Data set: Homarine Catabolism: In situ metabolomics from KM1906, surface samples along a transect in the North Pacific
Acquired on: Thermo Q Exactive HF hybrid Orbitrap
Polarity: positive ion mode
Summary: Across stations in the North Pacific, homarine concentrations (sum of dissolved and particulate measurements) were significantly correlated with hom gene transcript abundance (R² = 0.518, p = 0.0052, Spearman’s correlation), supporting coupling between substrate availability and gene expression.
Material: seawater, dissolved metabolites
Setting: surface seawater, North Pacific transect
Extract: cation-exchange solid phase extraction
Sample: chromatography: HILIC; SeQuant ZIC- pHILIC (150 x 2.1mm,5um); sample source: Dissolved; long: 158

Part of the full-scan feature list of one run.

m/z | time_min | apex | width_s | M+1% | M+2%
440.906 | 20.32 | 1.6e4 | 38 | - | -
369.135 | 20.32 | 1.6e4 | 8 | - | -
92.071 | 20.32 | 1.6e4 | 10 | - | -
139.050 | 20.32 | 1.5e4 | 13 | - | -
219.048 | 20.34 | 7.6e4 | 50 | - | -
91.042 | 20.34 | 6.5e4 | 212 | - | -
159.022 | 20.34 | 6.0e4 | 6 | - | -
123.056 | 20.34 | 4.7e4 | 18 | - | -
127.073 | 20.34 | 4.2e4 | 17 | - | -
73.040 | 20.34 | 2.5e4 | 19 | - | -
144.081 | 20.34 | 2.5e4 | 23 | - | -
120.081 | 20.34 | 2.4e4 | 12 | - | -
240.069 | 20.34 | 2.2e4 | 6 | - | -
399.028 | 20.34 | 2.1e4 | 18 | - | -
117.103 | 20.34 | 2.0e4 | 44 | - | -
255.116 | 20.34 | 1.8e4 | 14 | - | -
233.968 | 20.34 | 1.6e4 | 9 | - | -
229.199 | 20.34 | 1.6e4 | 13 | - | -
108.056 | 20.34 | 1.6e4 | 6 | - | -
75.094 | 20.34 | 1.5e4 | 34 | - | -
96.045 | 20.35 | 8.2e4 | 17 | - | -
111.067 | 20.35 | 8.0e4 | 196 | - | -
223.097 | 20.35 | 7.6e4 | 425 | - | -
97.040 | 20.35 | 7.4e4 | 8 | - | -
96.056 | 20.35 | 7.2e4 | 10 | - | -
85.052 | 20.35 | 7.1e4 | 9 | - | -
120.056 | 20.35 | 6.0e4 | 15 | - | -
160.023 | 20.35 | 5.7e4 | 69 | - | -
226.054 | 20.35 | 5.5e4 | 232 | - | -
112.051 | 20.35 | 5.4e4 | 74 | - | -
84.056 | 20.35 | 5.3e4 | 20 | - | -
324.077 | 20.35 | 5.0e4 | 15 | - | -
110.072 | 20.35 | 4.6e4 | 103 | - | -
105.045 | 20.35 | 3.8e4 | 44 | - | -
107.061 | 20.35 | 3.1e4 | 5 | - | -
156.991 | 20.35 | 2.8e4 | 21 | - | -
124.042 | 20.35 | 2.6e4 | 41 | - | -
294.973 | 20.35 | 2.5e4 | 143 | - | -
311.945 | 20.35 | 2.2e4 | 153 | - | -
236.898 | 20.35 | 2.1e4 | 62 | - | -
